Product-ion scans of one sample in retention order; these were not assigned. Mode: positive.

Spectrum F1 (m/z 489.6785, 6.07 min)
msms:
- [388.1072, 135]
- [343.1198, 96]
- [342.1181, 999]
- [333.1152, 411]
- [328.1005, 559]
- [319.0969, 152]
- [314.0862, 327]
- [305.0810, 92]
- [276.0887, 99]
- [268.0990, 537]

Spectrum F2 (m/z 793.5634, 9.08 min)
msms:
- [793.5620, 999]
- [736.5663, 57]
- [605.5517, 132]
- [352.2852, 44]
- [184.0722, 349]

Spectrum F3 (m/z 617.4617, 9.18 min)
msms:
- [617.4598, 999]
- [558.0121, 253]
- [540.0082, 926]
- [477.9896, 311]
- [475.9981, 109]
- [457.9766, 70]
- [455.9871, 220]
- [415.9691, 171]
- [413.9771, 115]
- [393.9737, 176]

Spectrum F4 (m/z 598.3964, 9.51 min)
msms:
- [598.3981, 999]
- [597.5712, 54]

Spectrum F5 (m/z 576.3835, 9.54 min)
msms:
- [576.3839, 999]
- [575.3096, 34]

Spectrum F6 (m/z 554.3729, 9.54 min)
msms:
- [554.3718, 999]
- [552.6346, 71]
- [551.6334, 277]

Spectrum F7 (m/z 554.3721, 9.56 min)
msms:
- [554.3699, 999]
- [552.6322, 83]
- [551.6299, 267]
- [550.6260, 28]

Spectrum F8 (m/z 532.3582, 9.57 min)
msms:
- [532.3578, 999]

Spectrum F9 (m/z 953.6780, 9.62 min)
msms:
- [953.6733, 999]

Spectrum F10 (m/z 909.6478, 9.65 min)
msms:
- [909.6490, 999]

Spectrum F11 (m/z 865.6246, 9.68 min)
msms:
- [865.6209, 999]
- [207.9981, 39]

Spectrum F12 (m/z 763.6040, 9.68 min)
msms:
- [603.4836, 52]
- [602.4943, 51]
- [601.4899, 96]
- [433.3044, 58]
- [394.3013, 257]
- [393.2979, 999]
- [185.0777, 55]
- [184.0726, 443]

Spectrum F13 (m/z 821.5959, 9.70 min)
msms:
- [821.5984, 999]
- [764.5941, 70]
- [762.5826, 30]
- [640.5972, 33]
- [184.0739, 48]

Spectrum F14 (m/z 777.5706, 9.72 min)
msms:
- [777.5715, 999]
- [185.0764, 97]
- [184.0742, 649]
- [135.0054, 21]
- [124.9992, 29]
- [86.0961, 25]

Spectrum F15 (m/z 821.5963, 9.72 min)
msms:
- [821.5968, 999]
- [764.6010, 95]
- [762.5540, 45]
- [641.6039, 42]
- [633.5696, 53]
- [184.0750, 127]
- [147.0142, 64]
- [146.9821, 40]

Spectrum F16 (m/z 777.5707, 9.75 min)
msms:
- [777.5702, 766]
- [775.6551, 43]
- [185.0725, 53]
- [184.0735, 999]
- [125.0010, 46]

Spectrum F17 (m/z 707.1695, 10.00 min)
msms:
- [707.1694, 999]
- [707.0812, 38]

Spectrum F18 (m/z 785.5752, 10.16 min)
msms:
- [785.5767, 297]
- [185.0779, 70]
- [184.0739, 999]
- [104.1086, 26]

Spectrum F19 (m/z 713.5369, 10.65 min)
msms:
- [713.5362, 999]

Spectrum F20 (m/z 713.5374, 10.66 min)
msms:
- [713.5357, 999]
- [237.9761, 32]
- [216.0001, 33]

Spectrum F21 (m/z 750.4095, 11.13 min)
msms:
- [713.3812, 34]
- [712.3778, 165]
- [711.3773, 470]
- [710.3860, 424]
- [709.3834, 999]
- [693.3450, 50]
- [386.9035, 37]

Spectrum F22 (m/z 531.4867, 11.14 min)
msms:
- [531.4879, 999]
- [529.4095, 94]

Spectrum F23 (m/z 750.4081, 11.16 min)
msms:
- [713.3900, 47]
- [712.3820, 184]
- [711.3815, 485]
- [710.3866, 415]
- [709.3815, 999]

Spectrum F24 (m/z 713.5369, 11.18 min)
msms:
- [713.5361, 999]

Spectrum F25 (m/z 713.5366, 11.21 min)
msms:
- [713.5371, 999]
- [711.3700, 30]
- [87.9795, 28]

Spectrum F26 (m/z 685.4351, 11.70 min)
msms:
- [685.4351, 999]
- [683.4409, 15]

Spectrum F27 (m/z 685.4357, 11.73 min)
msms:
- [685.4362, 999]

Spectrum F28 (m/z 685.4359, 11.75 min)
msms:
- [685.4360, 999]

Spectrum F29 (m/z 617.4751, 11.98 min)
msms:
- [615.5784, 70]
- [561.5233, 62]
- [560.5189, 365]
- [559.5166, 999]
- [539.9937, 49]

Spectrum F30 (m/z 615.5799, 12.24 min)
msms:
- [615.5829, 999]
- [613.3497, 56]
- [559.5176, 46]

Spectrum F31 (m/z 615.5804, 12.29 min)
msms:
- [615.5806, 999]
- [613.4263, 28]

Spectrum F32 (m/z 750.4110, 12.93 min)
msms:
- [712.3825, 134]
- [711.3805, 559]
- [710.3871, 586]
- [709.3821, 999]
- [693.3466, 31]

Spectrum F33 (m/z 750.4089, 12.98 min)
msms:
- [713.3870, 25]
- [712.3839, 174]
- [711.3806, 511]
- [710.3855, 477]
- [709.3815, 999]
- [693.3505, 21]

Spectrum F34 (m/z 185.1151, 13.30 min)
msms:
- [150.9580, 339]
- [148.9620, 999]
- [141.9597, 314]
- [136.9528, 360]
- [131.9744, 395]
- [118.9435, 617]
- [116.9722, 602]
- [113.9640, 918]
- [97.9684, 477]
- [71.9312, 330]

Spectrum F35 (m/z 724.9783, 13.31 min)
msms:
- [711.9529, 117]
- [704.9541, 49]
- [703.9587, 387]
- [702.9635, 153]
- [701.9599, 999]
- [683.9527, 59]
- [681.9542, 150]
- [602.0249, 49]
- [582.0081, 48]
- [282.8856, 53]

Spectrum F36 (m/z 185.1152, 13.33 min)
msms:
- [150.9564, 262]
- [148.9628, 582]
- [136.9531, 364]
- [131.9734, 452]
- [118.9426, 673]
- [116.9725, 602]
- [113.9646, 999]
- [97.9693, 450]
- [84.9610, 291]
- [56.9467, 260]

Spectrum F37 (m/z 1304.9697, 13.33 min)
msms:
- [1304.9673, 122]
- [713.9605, 49]
- [711.9545, 65]
- [704.9586, 70]
- [703.9584, 582]
- [702.9621, 153]
- [701.9604, 999]
- [622.0317, 47]
- [248.8990, 22]

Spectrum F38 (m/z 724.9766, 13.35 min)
msms:
- [711.9572, 118]
- [703.9603, 431]
- [702.9636, 150]
- [701.9608, 999]
- [683.9613, 67]
- [681.9606, 129]
- [644.0070, 70]
- [637.9531, 56]
- [602.0203, 79]
- [582.0119, 117]

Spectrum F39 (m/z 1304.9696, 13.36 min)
msms:
- [1304.9644, 153]
- [713.9533, 44]
- [711.9587, 77]
- [704.9545, 58]
- [703.9607, 472]
- [702.9655, 120]
- [701.9600, 999]
- [681.9595, 38]
- [622.0193, 28]

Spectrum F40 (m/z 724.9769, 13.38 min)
msms:
- [713.9456, 45]
- [711.9586, 90]
- [704.9518, 53]
- [703.9609, 380]
- [702.9659, 119]
- [701.9636, 999]
- [683.9615, 66]
- [681.9559, 109]
- [602.0252, 65]
- [582.0165, 85]

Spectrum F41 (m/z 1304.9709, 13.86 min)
msms:
- [1304.9565, 147]
- [713.9622, 37]
- [711.9551, 96]
- [704.9620, 56]
- [703.9619, 544]
- [702.9628, 163]
- [701.9622, 999]

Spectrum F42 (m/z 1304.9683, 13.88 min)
msms:
- [1304.9740, 144]
- [713.9636, 65]
- [711.9557, 104]
- [704.9725, 42]
- [703.9598, 445]
- [702.9644, 142]
- [701.9596, 999]
- [622.0157, 34]

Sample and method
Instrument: maXis
Study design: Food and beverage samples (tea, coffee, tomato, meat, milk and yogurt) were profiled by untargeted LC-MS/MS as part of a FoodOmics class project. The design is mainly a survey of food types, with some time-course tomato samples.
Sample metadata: material: standard mix; method: C18 reversed-phase UHPLC, maXis Impact, positive mode; run type: standard
Project: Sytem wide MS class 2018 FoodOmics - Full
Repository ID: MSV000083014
